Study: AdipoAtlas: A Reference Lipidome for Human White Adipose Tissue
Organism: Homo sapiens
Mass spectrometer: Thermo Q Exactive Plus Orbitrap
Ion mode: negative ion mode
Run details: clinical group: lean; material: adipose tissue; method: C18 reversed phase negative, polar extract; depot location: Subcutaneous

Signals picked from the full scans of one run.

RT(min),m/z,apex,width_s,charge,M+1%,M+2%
16.69,112.985,1.2e6,3,-,-,-
16.69,184.007,1.6e5,10,-,-,-
16.69,669.511,9.2e4,10,1,23,-
16.70,554.514,3.9e5,11,1,41,-
16.70,802.595,7.7e4,16,1,53,-
16.70,696.497,5.9e4,8,-,-,-
16.70,821.553,4.9e4,8,1,33,-
16.71,878.592,1.4e5,15,-,-,-
16.71,108.935,1.4e5,2,-,-,-
16.71,165.041,6.6e4,9,-,-,-
16.72,239.059,7.4e4,10,-,-,-
16.73,112.985,1.0e6,5,-,-,-
16.73,873.556,4.3e4,16,-,-,-
16.74,738.508,3.2e5,12,-,-,-
16.74,108.935,1.2e5,2,-,-,-
16.74,644.547,8.9e4,11,1,47,-
16.74,820.550,8.3e4,12,-,-,-
16.74,806.573,7.5e4,13,1,16,-
16.74,600.496,6.9e4,8,-,-,-
16.74,879.595,6.6e4,18,-,-,-
16.74,313.078,5.8e4,9,-,-,-
16.74,600.547,5.6e4,9,1,40,-
16.76,933.522,4.5e4,21,1,35,-
16.77,739.511,1.4e5,11,-,-,-
16.77,765.527,1.2e5,13,-,-,-
16.77,819.550,5.1e4,19,-,-,-
16.78,568.494,2.0e5,11,1,37,-
16.78,108.935,1.4e5,2,-,-,-
16.78,834.566,1.2e5,13,-,-,-
16.78,200.643,5.0e4,13,-,-,-
16.78,854.523,4.2e4,20,-,-,-
16.82,112.985,1.2e6,2,-,-,-
16.82,689.557,6.0e4,9,1,54,-
16.82,835.568,5.7e4,18,-,-,-
16.82,803.603,4.4e4,10,-,-,-
16.82,742.538,1.0e5,6,1,37,-
16.84,112.985,1.1e6,3,-,-,-
16.86,870.548,1.1e6,21,1,49,14
16.86,896.563,2.9e5,37,1,52,-
16.86,792.532,1.2e5,21,1,49,-
16.86,932.518,9.1e4,19,-,-,-
16.86,160.976,4.3e4,8,-,-,-
16.87,184.007,1.5e5,5,-,-,-
16.87,766.540,6.3e4,10,-,-,-
16.87,226.966,5.8e4,4,-,-,-
16.88,108.935,1.5e5,9,-,-,-
16.88,160.976,4.6e4,4,-,-,-
16.90,115.921,1.1e5,17,-,-,-
16.90,860.518,5.6e4,18,-,-,-
16.91,132.868,1.1e6,5,-,-,-
16.91,770.534,7.7e4,11,-,-,-
16.93,100.905,1.9e5,56,-,-,-
16.94,226.966,1.1e5,4,-,-,-
16.95,184.007,1.7e5,13,-,-,-
16.95,898.570,4.4e4,38,-,-,-
16.95,134.865,8.0e5,17,-,-,-
16.95,714.508,3.7e5,10,1,44,-
16.95,938.535,2.7e5,21,1,48,17
16.95,817.569,1.7e5,15,1,47,13
16.95,964.550,8.3e4,32,1,53,18
16.95,758.534,8.2e4,9,1,52,-
16.95,1006.522,8.0e4,11,1,54,22
16.95,784.550,6.8e4,8,1,54,-
16.95,818.548,4.2e4,10,-,-,-
16.96,741.527,1.3e5,10,-,-,-
16.96,256.955,5.3e4,13,-,-,-
16.96,1000.505,5.2e4,10,-,-,-
16.97,226.966,1.3e5,3,-,-,-
16.99,134.865,7.4e5,18,-,-,-
16.99,740.524,2.8e5,10,-,-,-
16.99,598.505,6.3e4,10,-,-,-
17.00,157.012,8.2e4,51,-,-,-
17.01,748.518,4.0e4,11,-,-,-
17.03,746.513,3.8e5,11,1,45,-
17.03,762.585,1.5e5,15,-,-,-
17.05,108.935,1.7e5,30,-,-,-
17.05,772.529,1.1e5,11,1,79,36
17.05,734.534,1.0e5,16,1,44,-
17.05,809.553,7.8e4,13,-,-,-
17.06,761.581,3.2e5,13,-,-,-
17.06,927.562,5.1e4,15,-,-,-
17.09,808.550,1.4e5,15,-,-,-
17.09,627.464,5.1e4,15,-,-,-
17.10,765.548,8.0e4,16,-,-,-
17.14,865.592,5.9e5,17,1,48,12
17.14,796.598,4.0e5,16,-,-,-
17.15,566.515,8.5e5,11,-,-,-
17.15,764.544,2.0e5,16,-,-,-
17.15,568.522,6.9e4,10,1,15,-
17.15,864.586,4.0e4,16,-,-,-
17.18,567.519,3.4e5,11,-,-,-
17.18,121.029,8.6e4,40,-,-,-
17.19,836.581,7.3e5,16,1,53,-
17.19,854.592,5.3e5,17,1,54,15
17.19,760.550,3.9e5,16,1,43,10
17.19,790.560,3.1e5,15,1,48,11
17.19,933.579,1.6e5,19,1,54,-
17.19,184.007,1.6e5,12,-,-,-
17.19,879.556,1.4e5,14,-,-,-
17.19,922.579,6.2e4,15,1,53,-
